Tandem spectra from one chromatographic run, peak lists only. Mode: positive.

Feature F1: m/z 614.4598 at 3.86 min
{"x": [133.0647, 177.0897, 281.0180, 415.2321, 429.2346, 458.9919, 569.3877, 579.3944, 596.3858, 614.4583], "h": [31, 323, 21, 86, 39, 26, 22, 35, 37, 999]}

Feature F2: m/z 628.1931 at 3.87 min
{"x": [223.0649, 266.9983, 281.0518, 297.0837, 341.0191, 355.0706, 371.1013, 429.0930, 445.1191, 628.1955], "h": [232, 227, 259, 93, 182, 999, 976, 147, 296, 741]}

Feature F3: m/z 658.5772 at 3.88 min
{"x": [100.1131, 467.3725, 559.3066, 559.4507, 597.4238, 598.4204, 598.4567, 599.4169, 641.3781, 658.5775], "h": [519, 66, 177, 58, 92, 776, 90, 120, 62, 999]}

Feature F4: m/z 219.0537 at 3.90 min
{"x": [54.9870, 54.9951, 98.9757, 158.9991, 159.0314, 219.0532], "h": [50, 35, 999, 161, 435, 41]}

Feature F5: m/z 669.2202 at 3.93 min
{"x": [59.0625, 219.1718, 564.9857, 596.3535, 596.3760, 607.1600, 638.1967, 669.2180], "h": [351, 400, 71, 64, 146, 148, 152, 999]}

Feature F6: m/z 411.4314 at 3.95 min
{"x": [100.1143, 312.1958, 312.3299, 324.1899, 324.3159, 351.2338, 369.1211, 394.2830, 394.3428, 411.4352], "h": [999, 207, 532, 244, 152, 389, 185, 197, 167, 988]}

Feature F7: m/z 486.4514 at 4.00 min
{"x": [59.0655, 88.0780, 88.1139, 100.1126, 399.2412, 486.4493], "h": [162, 24, 455, 788, 354, 999]}

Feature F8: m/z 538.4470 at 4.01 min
{"x": [83.0862, 100.1108, 159.0829, 223.0652, 239.1394, 281.0479, 282.2801, 371.2673, 386.3075, 404.3108], "h": [289, 999, 100, 355, 123, 798, 200, 382, 858, 399]}

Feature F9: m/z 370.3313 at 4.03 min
{"x": [57.0780, 72.0499, 88.0744, 88.1107, 100.1132, 265.9886, 324.3225, 325.3210, 352.3527, 370.3315], "h": [34, 51, 24, 28, 132, 73, 999, 54, 28, 557]}

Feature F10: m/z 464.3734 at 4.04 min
{"x": [74.0967, 223.0647, 281.0484, 297.0814, 343.0063, 355.0675, 447.1264, 464.3705], "h": [501, 28, 93, 16, 17, 70, 195, 999]}

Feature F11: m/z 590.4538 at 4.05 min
{"x": [104.1086, 125.0000, 435.1652, 573.3256, 590.4486], "h": [12, 13, 25, 19, 999]}

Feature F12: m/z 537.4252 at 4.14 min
{"x": [59.0628, 281.0523, 282.0516, 337.2103, 416.0364, 417.2868, 433.2937, 442.1209, 477.3227, 537.4257], "h": [180, 50, 37, 50, 10, 50, 67, 26, 186, 999]}

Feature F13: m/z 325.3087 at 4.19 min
{"x": [88.1132, 127.0882, 208.1654, 223.1060, 238.1164, 242.1879, 266.1536, 283.1792, 308.2455, 325.3118], "h": [914, 327, 986, 999, 192, 322, 203, 348, 218, 875]}

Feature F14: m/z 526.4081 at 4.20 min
{"x": [88.1113, 100.1190, 133.0659, 177.0916, 327.1852, 327.2154, 341.1820, 473.4406, 526.4094], "h": [48, 24, 132, 958, 333, 22, 45, 66, 999]}

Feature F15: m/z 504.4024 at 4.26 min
{"x": [100.1128, 265.2455, 324.2275, 405.2423, 421.2598, 444.2748, 444.3135, 460.3121, 469.3466, 504.4033], "h": [669, 55, 86, 48, 108, 40, 40, 41, 41, 999]}

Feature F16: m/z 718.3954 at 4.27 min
{"x": [55.0571, 100.1139, 184.0733, 464.3282, 598.2185, 619.1841, 619.2825, 656.7762, 674.3447, 718.3991], "h": [10, 122, 37, 36, 15, 16, 20, 16, 16, 999]}

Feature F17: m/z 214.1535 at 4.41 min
{"x": [85.0393, 101.1064, 112.9682, 113.0371, 127.0416, 127.0865, 155.0749, 172.9860, 197.1288, 214.1517], "h": [237, 72, 168, 622, 107, 169, 290, 322, 999, 596]}

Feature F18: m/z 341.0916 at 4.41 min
{"x": [152.0657, 165.0706, 229.0321, 251.0456, 280.9354, 280.9593, 296.9648, 341.0943], "h": [148, 119, 130, 16, 17, 69, 83, 999]}

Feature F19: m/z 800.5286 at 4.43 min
{"x": [184.0741, 475.2662, 695.5026, 720.5382, 738.2947, 738.4673, 769.2780, 781.5323, 782.5219, 782.5587], "h": [382, 46, 64, 46, 46, 58, 83, 48, 110, 999]}

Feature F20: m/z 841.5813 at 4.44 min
{"x": [100.1109, 184.0740, 413.2781, 695.5018, 696.4830, 781.3748, 781.4179, 781.4773, 823.4467, 841.5714], "h": [52, 61, 29, 37, 37, 79, 30, 161, 25, 999]}

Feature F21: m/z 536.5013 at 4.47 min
{"x": [100.1143, 270.3085, 281.0535, 360.3167, 437.3511, 451.3676, 501.3449, 503.0974, 519.2145, 519.3750], "h": [999, 224, 352, 226, 249, 289, 381, 445, 310, 233]}

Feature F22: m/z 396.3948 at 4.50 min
{"x": [59.0639, 100.1142, 127.0860, 154.0858, 155.0826, 171.0454, 312.1936, 379.2964, 379.3418, 396.3983], "h": [999, 150, 59, 49, 49, 68, 69, 127, 191, 718]}

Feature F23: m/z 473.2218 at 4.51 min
{"x": [147.0199, 147.1163, 165.0310, 210.9906, 229.0020, 305.0346, 361.0960, 417.1583, 473.2210], "h": [111, 37, 47, 30, 38, 44, 108, 999, 446]}

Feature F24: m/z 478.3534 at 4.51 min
{"x": [88.1138, 216.1454, 272.2090, 279.1146, 280.1201, 336.1795, 361.0962, 362.0988, 417.1593, 418.1615], "h": [114, 109, 165, 130, 184, 508, 145, 314, 161, 999]}

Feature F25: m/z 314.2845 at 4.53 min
{"x": [91.0558, 92.0617, 100.1131, 149.0220, 150.0244, 200.1420, 212.1146, 281.0475, 297.1672, 314.2830], "h": [73, 28, 112, 140, 73, 25, 26, 38, 35, 999]}

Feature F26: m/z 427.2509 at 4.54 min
{"x": [100.1140, 101.1219, 164.9815, 179.0011, 192.9731, 247.0700, 323.0220, 325.8770, 427.2488], "h": [91, 29, 202, 313, 53, 45, 17, 52, 999]}

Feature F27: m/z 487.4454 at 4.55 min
{"x": [59.0639, 133.1024, 319.1424, 400.2520, 427.2465, 469.3716, 487.4449], "h": [440, 33, 153, 57, 295, 62, 999]}

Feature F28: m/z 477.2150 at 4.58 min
{"x": [215.1429, 223.0522, 243.1739, 271.2055, 279.1153, 305.0345, 335.1777, 361.0978, 417.1610, 477.2175], "h": [123, 165, 56, 200, 301, 177, 560, 383, 999, 54]}

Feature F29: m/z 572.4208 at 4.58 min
{"x": [100.1135, 279.1125, 335.1777, 361.0999, 417.1597, 417.2640, 473.2155, 473.2404, 473.3105, 572.4240], "h": [121, 121, 284, 141, 945, 70, 81, 59, 141, 999]}

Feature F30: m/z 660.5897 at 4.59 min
{"x": [270.3147, 600.4376, 660.5932], "h": [999, 54, 105]}

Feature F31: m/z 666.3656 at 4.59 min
{"x": [335.1770, 433.1515, 453.1173, 509.1854, 565.2476, 621.3110, 666.3697], "h": [20, 33, 32, 102, 79, 969, 999]}

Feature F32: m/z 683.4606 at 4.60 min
{"x": [223.0527, 455.1257, 510.1872, 511.1942, 566.2462, 567.2529, 622.3083, 623.3156, 624.4395, 683.4525], "h": [21, 33, 82, 128, 41, 136, 133, 999, 49, 57]}

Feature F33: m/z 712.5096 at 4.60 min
{"x": [88.0780, 88.1126, 89.0774, 90.1221, 621.2892, 621.3314, 643.2801, 644.3040, 694.3485, 694.3825], "h": [237, 480, 99, 60, 52, 315, 320, 588, 999, 166]}

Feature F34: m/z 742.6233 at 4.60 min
{"x": [119.0828, 184.0746, 270.3143, 559.4730, 707.4995, 742.6193], "h": [90, 364, 999, 293, 329, 506]}

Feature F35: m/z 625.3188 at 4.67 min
{"x": [272.2037, 280.1164, 457.1389, 509.1937, 512.1942, 513.1979, 565.2487, 569.2495, 569.2737, 625.3228], "h": [41, 46, 55, 42, 80, 129, 248, 72, 76, 999]}

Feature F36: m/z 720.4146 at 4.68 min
{"x": [55.0572, 83.0870, 100.1135, 433.1535, 509.1833, 565.2471, 621.3102, 718.1159, 720.4128], "h": [8, 21, 210, 5, 15, 13, 211, 15, 999]}

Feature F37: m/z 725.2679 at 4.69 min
{"x": [102.1305, 623.3089, 624.3187, 643.2918, 668.2080, 684.2336], "h": [23, 44, 77, 999, 42, 423]}

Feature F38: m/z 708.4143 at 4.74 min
{"x": [88.0769, 88.1136, 509.1844, 565.2476, 621.3102, 706.1432], "h": [173, 999, 65, 64, 606, 61]}

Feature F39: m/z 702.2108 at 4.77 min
{"x": [223.0647, 281.0528, 312.3289, 341.0179, 355.0696, 371.1017, 429.0893, 445.1240, 667.1754, 702.2153], "h": [130, 180, 206, 238, 585, 456, 455, 406, 158, 999]}

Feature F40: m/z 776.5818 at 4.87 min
{"x": [100.1104, 184.0719, 617.1824, 677.3205, 677.3676, 710.5425, 716.4421, 716.4880, 758.5529, 776.5752], "h": [9, 115, 24, 10, 193, 6, 11, 17, 8, 999]}

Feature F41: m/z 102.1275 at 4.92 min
{"x": [57.0755, 58.0684, 60.0482, 60.0849, 72.0827, 74.1000, 102.1300], "h": [11, 82, 555, 151, 11, 42, 999]}

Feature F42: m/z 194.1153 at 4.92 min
{"x": [77.0397, 107.0519, 135.0435, 194.1160], "h": [36, 676, 921, 999]}

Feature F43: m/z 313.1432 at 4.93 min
{"x": [91.0562, 149.0227, 205.0771, 205.0890, 250.9921, 313.1402], "h": [803, 999, 118, 44, 98, 535]}

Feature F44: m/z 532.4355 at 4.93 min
{"x": [55.0630, 83.0893, 100.1138, 375.2060, 431.2698, 433.3429, 449.2661, 487.3400, 515.3146, 532.4343], "h": [11, 38, 460, 77, 11, 37, 49, 74, 18, 999]}

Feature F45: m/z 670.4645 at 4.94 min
{"x": [105.0716, 119.0798, 129.0583, 385.2742, 585.4838, 625.4043, 635.5167, 653.4689, 670.4673], "h": [64, 17, 9, 47, 58, 319, 60, 316, 999]}

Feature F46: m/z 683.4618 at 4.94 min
{"x": [59.0632, 500.4360, 567.2466, 622.3161, 623.2812, 623.3220, 623.4379, 623.4635, 667.1862, 683.4617], "h": [69, 71, 76, 53, 62, 276, 53, 35, 37, 999]}

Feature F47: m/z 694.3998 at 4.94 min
{"x": [74.0982, 100.1101, 579.5380, 583.2252, 621.2849, 621.3324, 634.1885, 677.3577, 677.4477, 694.3985], "h": [100, 6, 297, 15, 10, 15, 20, 16, 21, 999]}

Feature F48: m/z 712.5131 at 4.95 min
{"x": [74.1007, 88.0738, 88.1120, 652.2794, 668.4226], "h": [166, 667, 635, 494, 999]}

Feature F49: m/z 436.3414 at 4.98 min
{"x": [149.0234, 167.0341, 275.1660, 279.1540, 349.2130, 353.1841, 391.2822, 419.2344, 419.3205, 436.3390], "h": [582, 120, 50, 99, 45, 98, 559, 63, 156, 999]}

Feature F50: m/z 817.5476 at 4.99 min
{"x": [179.1070, 219.1733, 364.1862, 470.2292, 526.2904, 632.3311, 688.3943, 744.4571, 800.5194, 817.5435], "h": [93, 287, 68, 123, 119, 138, 488, 245, 165, 999]}

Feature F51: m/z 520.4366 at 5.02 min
{"x": [88.0765, 88.1135, 100.1136, 184.0791, 348.2509, 385.2962, 421.2537, 502.3235, 503.3339, 520.4346], "h": [475, 738, 288, 152, 167, 132, 413, 351, 402, 999]}

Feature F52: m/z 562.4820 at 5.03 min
{"x": [100.1133, 562.4871], "h": [545, 999]}

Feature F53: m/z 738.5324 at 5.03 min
{"x": [184.0730, 185.0752, 555.4084, 638.4516, 639.4561, 651.4000, 697.5137, 697.5486, 698.5208, 699.5376], "h": [999, 187, 186, 323, 299, 452, 839, 416, 156, 208]}

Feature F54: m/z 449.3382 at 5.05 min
{"x": [59.0624, 264.1419, 350.3409, 449.3331], "h": [670, 49, 169, 999]}

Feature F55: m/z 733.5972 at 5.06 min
{"x": [184.0730, 675.5432, 733.5952], "h": [313, 999, 156]}

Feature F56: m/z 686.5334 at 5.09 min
{"x": [184.0721, 474.4745, 492.4766, 514.4578, 638.4552, 645.2943, 656.9859, 675.5002, 675.5463, 686.5341], "h": [405, 58, 65, 335, 366, 50, 50, 51, 999, 968]}

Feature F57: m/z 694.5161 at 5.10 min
{"x": [74.0981, 280.2617, 474.4658, 492.4747, 492.4997, 579.5329, 654.3937, 654.4166, 664.9800, 694.5157], "h": [13, 31, 105, 88, 15, 238, 15, 32, 66, 999]}

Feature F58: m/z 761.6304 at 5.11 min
{"x": [59.0627, 184.0731, 185.0775, 697.5276, 703.4960, 703.5276, 703.5657, 731.4850, 744.5402, 759.0748], "h": [188, 999, 120, 124, 125, 68, 91, 102, 62, 81]}

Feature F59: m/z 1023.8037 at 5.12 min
{"x": [184.0753, 518.4949, 519.4958, 536.5101, 638.4614, 675.5436, 697.5262, 843.6136, 1005.6563, 1023.8050], "h": [166, 274, 215, 155, 200, 863, 867, 216, 534, 999]}

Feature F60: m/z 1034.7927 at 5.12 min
{"x": [514.4619, 638.4501, 643.2963, 697.5270, 698.5202, 1003.6243, 1034.7931], "h": [89, 162, 21, 999, 45, 39, 795]}

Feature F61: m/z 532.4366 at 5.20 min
{"x": [100.1138, 433.3305, 515.3563, 532.4372], "h": [557, 93, 15, 999]}

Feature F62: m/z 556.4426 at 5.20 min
{"x": [89.0574, 100.1114, 133.0832, 371.2266, 539.2509, 556.4348], "h": [80, 12, 14, 339, 28, 999]}

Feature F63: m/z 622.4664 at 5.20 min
{"x": [287.1992, 289.2511, 399.3285, 417.3307, 509.1925, 510.1882, 527.2197, 565.2479, 566.2468, 622.4664], "h": [104, 104, 924, 172, 124, 195, 105, 73, 173, 999]}

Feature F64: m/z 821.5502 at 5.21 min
{"x": [184.0706, 219.1736, 221.1795, 540.4686, 568.3563, 723.5370, 739.5071, 769.5191, 786.5206, 821.5380], "h": [70, 85, 37, 129, 57, 410, 77, 40, 92, 999]}

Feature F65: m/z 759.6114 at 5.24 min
{"x": [184.0737, 701.5591, 759.6061], "h": [263, 999, 199]}

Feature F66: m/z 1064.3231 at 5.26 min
{"x": [184.0735, 665.4684, 701.5579, 702.5597, 703.5628, 723.5421, 724.5120, 724.5408, 725.5490, 1064.3203], "h": [116, 80, 332, 351, 313, 359, 78, 262, 137, 999]}

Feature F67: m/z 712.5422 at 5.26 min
{"x": [184.0724, 500.4750, 518.4886, 540.4755, 664.4691, 683.0103, 695.5099, 701.5600, 702.5628, 712.5436], "h": [287, 49, 28, 180, 277, 41, 50, 759, 32, 999]}

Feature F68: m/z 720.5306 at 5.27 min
{"x": [100.1131, 621.3470, 720.5330], "h": [24, 999, 113]}

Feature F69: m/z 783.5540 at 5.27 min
{"x": [184.0731, 540.4810, 664.4636, 684.2674, 684.2957, 723.5461, 724.4687, 725.5543, 731.5231, 783.5564], "h": [54, 33, 80, 35, 58, 295, 62, 54, 116, 999]}

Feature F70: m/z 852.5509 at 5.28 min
{"x": [575.5029, 834.5988, 835.5323, 852.5515], "h": [999, 37, 114, 325]}

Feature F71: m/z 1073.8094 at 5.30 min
{"x": [540.4653, 664.4706, 723.5422, 724.5413, 1073.8176], "h": [29, 158, 999, 63, 632]}

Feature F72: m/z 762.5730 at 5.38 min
{"x": [184.0738, 704.5240, 762.5799], "h": [183, 999, 232]}

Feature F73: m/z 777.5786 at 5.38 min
{"x": [184.0736, 185.0797, 594.4536, 690.5481, 695.5744, 704.5256, 711.5420, 718.4481, 718.4763, 777.5842], "h": [233, 23, 27, 15, 11, 30, 18, 27, 15, 999]}

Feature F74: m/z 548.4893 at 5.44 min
{"x": [100.1141, 101.1123, 102.1280, 133.0614, 135.0830, 263.1297, 465.2245, 531.2751], "h": [999, 396, 85, 97, 49, 102, 182, 291]}

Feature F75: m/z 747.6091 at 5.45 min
{"x": [184.0731, 689.5578, 747.6053], "h": [272, 999, 212]}

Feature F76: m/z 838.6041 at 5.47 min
{"x": [184.0731, 780.5520, 838.6031], "h": [105, 999, 227]}

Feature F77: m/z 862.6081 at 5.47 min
{"x": [184.0735, 602.5255, 777.5161, 804.5511, 862.6068], "h": [107, 26, 50, 999, 189]}

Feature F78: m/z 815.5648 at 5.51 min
{"x": [184.0737, 219.1744, 233.1924, 599.5009, 609.2759, 626.5150, 756.5482, 757.5471, 798.5500, 815.5538], "h": [89, 210, 88, 60, 38, 89, 137, 635, 56, 999]}

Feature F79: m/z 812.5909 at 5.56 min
{"x": [184.0732, 627.5272, 752.5179, 754.5366, 812.5889], "h": [124, 35, 28, 999, 221]}

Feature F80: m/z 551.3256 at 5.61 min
{"x": [251.0471, 327.0804, 383.1424, 439.1983, 495.2680, 495.3045, 551.3235], "h": [21, 227, 396, 785, 480, 49, 999]}

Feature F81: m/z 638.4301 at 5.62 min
{"x": [88.1138, 223.0532, 271.2012, 279.1156, 335.1775, 453.1255, 509.1841, 565.2500, 621.3062, 638.4243], "h": [45, 26, 20, 58, 44, 55, 216, 169, 999, 323]}

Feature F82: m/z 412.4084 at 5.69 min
{"x": [57.0765, 83.0878, 100.1136, 156.1393, 212.2372, 227.1985, 230.2451, 313.1470, 395.3980, 412.4145], "h": [16, 41, 400, 45, 230, 175, 71, 26, 44, 999]}

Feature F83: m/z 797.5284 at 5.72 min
{"x": [184.0733, 614.5134, 656.5432, 738.4437, 739.5499, 767.5145, 780.5523, 780.5842, 792.5455, 797.5331], "h": [150, 90, 72, 106, 66, 59, 94, 116, 96, 999]}

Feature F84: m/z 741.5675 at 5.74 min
{"x": [184.0733, 542.4923, 552.5103, 558.4628, 666.4853, 682.4536, 703.5709, 704.5834, 725.5531, 726.5547], "h": [920, 103, 103, 120, 146, 999, 268, 178, 460, 360]}

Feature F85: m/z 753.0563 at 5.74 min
{"x": [184.0719, 542.4862, 619.4696, 666.4815, 703.5736, 725.5585, 726.5494, 743.4211, 743.4636, 753.0620], "h": [413, 182, 179, 257, 743, 999, 144, 33, 162, 128]}

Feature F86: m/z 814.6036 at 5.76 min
{"x": [184.0736, 756.5523, 814.6016], "h": [130, 999, 190]}

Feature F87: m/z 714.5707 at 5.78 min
{"x": [184.0727, 502.5014, 520.5083, 542.4880, 573.4838, 666.4807, 703.5740, 704.5782], "h": [446, 38, 30, 297, 169, 506, 999, 62]}

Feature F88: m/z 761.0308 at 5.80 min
{"x": [184.0723, 185.0757, 186.0784, 478.3261, 520.5065, 524.3171, 632.9080, 682.4697, 703.5731, 761.0369], "h": [244, 51, 41, 53, 34, 47, 60, 35, 722, 999]}

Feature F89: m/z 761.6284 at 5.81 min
{"x": [184.0730, 703.5738], "h": [257, 999]}

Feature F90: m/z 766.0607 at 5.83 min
{"x": [184.0753, 542.4934, 577.5328, 645.4758, 666.4882, 703.5665, 707.4773, 725.5535, 726.5550, 766.0568], "h": [469, 159, 128, 203, 317, 501, 87, 999, 99, 231]}

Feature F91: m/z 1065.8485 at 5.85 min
{"x": [184.0763, 542.4913, 666.4812, 703.5278, 703.5732, 703.6086, 725.5484, 1065.8547], "h": [270, 70, 133, 46, 999, 87, 857, 318]}

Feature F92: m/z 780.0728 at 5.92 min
{"x": [184.0728, 574.4932, 596.4503, 596.4777, 720.4626, 721.4667], "h": [999, 43, 39, 187, 212, 57]}

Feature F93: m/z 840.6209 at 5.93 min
{"x": [184.0734, 653.5491, 782.5695, 840.6160], "h": [161, 21, 999, 235]}

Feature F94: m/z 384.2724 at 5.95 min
{"x": [118.9215, 136.9341, 162.9466, 222.0201, 253.1609, 262.2522, 264.2735, 322.2433, 375.2673, 384.2719], "h": [40, 20, 245, 47, 25, 132, 19, 26, 242, 999]}

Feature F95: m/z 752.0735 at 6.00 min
{"x": [476.2957, 477.3101, 478.3208, 528.5227, 549.4905, 568.5065, 569.5151, 692.4994, 693.5087, 750.5510], "h": [29, 32, 64, 55, 31, 651, 69, 999, 60, 29]}

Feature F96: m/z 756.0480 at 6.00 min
{"x": [146.9813, 166.0596, 184.0733, 550.4968, 572.4733, 696.4648, 727.5692, 733.5574, 754.1276, 756.0495], "h": [54, 26, 999, 156, 239, 412, 27, 34, 31, 192]}

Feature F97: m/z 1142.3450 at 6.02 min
{"x": [522.5487, 645.4894, 727.5757, 733.5765, 769.4799, 769.4981, 782.5318, 806.5562, 807.5573], "h": [229, 999, 180, 181, 417, 278, 93, 426, 190]}

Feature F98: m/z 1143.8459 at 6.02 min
{"x": [622.5460, 668.4957, 727.5661, 727.5856, 729.5970, 806.5552, 828.5159, 828.5584, 828.5842, 1126.7460], "h": [343, 297, 598, 846, 393, 999, 330, 396, 429, 257]}

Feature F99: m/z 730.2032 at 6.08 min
{"x": [125.0005, 184.0732, 185.0772, 711.5837, 712.5724, 727.5598], "h": [30, 999, 75, 21, 25, 20]}

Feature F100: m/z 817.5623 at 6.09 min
{"x": [184.0731, 185.0773, 550.3210, 645.4818, 759.5730, 769.4803, 806.5673, 807.5727, 808.5728, 809.5844], "h": [306, 27, 28, 171, 148, 172, 999, 109, 66, 56]}

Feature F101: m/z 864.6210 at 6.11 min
{"x": [184.0732, 806.5677, 864.6196], "h": [118, 999, 168]}

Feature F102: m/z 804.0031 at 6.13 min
{"x": [184.0723, 185.0772, 599.4950, 621.4807, 745.4727, 758.5678, 782.5156, 782.5646, 783.5720, 784.5743], "h": [664, 72, 83, 699, 750, 67, 54, 835, 999, 400]}

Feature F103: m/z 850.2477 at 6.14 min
{"x": [267.0047, 281.0495, 341.0168, 355.0724, 371.0989, 429.0883, 445.1198, 577.1346, 815.2225, 850.2521], "h": [209, 137, 100, 628, 437, 221, 178, 285, 196, 999]}

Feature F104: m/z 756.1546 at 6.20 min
{"x": [86.0970, 184.0748, 185.0793], "h": [31, 999, 27]}

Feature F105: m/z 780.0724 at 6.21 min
{"x": [146.9808, 184.0726, 185.0736, 465.2356, 575.5027, 597.4832, 721.4791, 758.5707, 759.5724, 760.5698], "h": [72, 603, 72, 45, 139, 502, 769, 828, 999, 616]}

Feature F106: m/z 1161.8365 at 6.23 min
{"x": [184.0749, 758.5677, 759.5734, 781.5565, 782.5595, 783.5693, 805.5509, 806.5692, 808.5843, 1161.8405], "h": [162, 999, 284, 184, 443, 230, 129, 150, 351, 251]}

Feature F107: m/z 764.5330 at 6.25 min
{"x": [579.5350, 623.5039, 764.5330], "h": [999, 639, 700]}

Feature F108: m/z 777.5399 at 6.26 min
{"x": [184.0731, 478.3255, 502.3332, 575.5022, 592.5425, 649.4232, 664.2505, 737.4458, 758.5610, 777.5426], "h": [36, 106, 140, 52, 23, 51, 19, 17, 20, 999]}

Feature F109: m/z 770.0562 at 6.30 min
{"x": [579.5317, 580.5369, 581.5397, 752.5491], "h": [103, 999, 58, 72]}

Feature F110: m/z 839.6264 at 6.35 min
{"x": [184.0757, 579.5266, 580.5303, 599.4944, 653.5607, 654.5516, 740.5201, 783.5670, 820.5696, 839.6169], "h": [89, 94, 215, 290, 40, 345, 320, 125, 40, 999]}

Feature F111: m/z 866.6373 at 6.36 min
{"x": [184.0736, 808.5820, 866.6279], "h": [127, 999, 260]}

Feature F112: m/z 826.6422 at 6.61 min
{"x": [184.0737, 185.0681, 628.6063, 685.5541, 727.5353, 766.5978, 768.5927, 796.5529, 808.6577, 826.6336], "h": [214, 22, 21, 55, 68, 63, 947, 20, 78, 999]}

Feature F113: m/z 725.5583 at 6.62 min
{"x": [203.1805, 266.2852, 361.2743, 362.2780, 364.2621, 365.2647, 484.2821, 485.2870, 584.5120, 707.5192], "h": [55, 53, 818, 999, 590, 479, 61, 94, 549, 81]}

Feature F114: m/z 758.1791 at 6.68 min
{"x": [124.9998, 184.0730, 185.0758], "h": [29, 999, 37]}

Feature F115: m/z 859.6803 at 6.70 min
{"x": [184.0732, 760.5840, 800.5225], "h": [106, 999, 26]}

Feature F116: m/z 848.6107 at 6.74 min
{"x": [184.0734, 185.0764, 745.4426, 749.5900, 760.5822, 761.5880, 788.4904, 789.4803, 790.5914, 848.6068], "h": [133, 9, 11, 17, 39, 249, 206, 46, 18, 999]}

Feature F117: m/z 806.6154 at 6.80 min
{"x": [124.9996, 184.0735, 447.2983, 502.3364, 506.3538, 651.5349, 786.6036, 786.6307, 788.6106, 788.6426], "h": [42, 999, 33, 85, 82, 174, 901, 184, 116, 84]}

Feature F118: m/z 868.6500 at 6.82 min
{"x": [184.0739, 810.5950, 868.6487], "h": [108, 999, 177]}

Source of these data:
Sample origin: Homo sapiens
Study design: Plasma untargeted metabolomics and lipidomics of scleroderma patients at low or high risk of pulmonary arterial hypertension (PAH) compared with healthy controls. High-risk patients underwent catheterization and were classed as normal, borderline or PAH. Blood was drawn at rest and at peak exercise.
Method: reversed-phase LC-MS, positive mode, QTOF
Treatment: peak exercise
Material: plasma
Clinical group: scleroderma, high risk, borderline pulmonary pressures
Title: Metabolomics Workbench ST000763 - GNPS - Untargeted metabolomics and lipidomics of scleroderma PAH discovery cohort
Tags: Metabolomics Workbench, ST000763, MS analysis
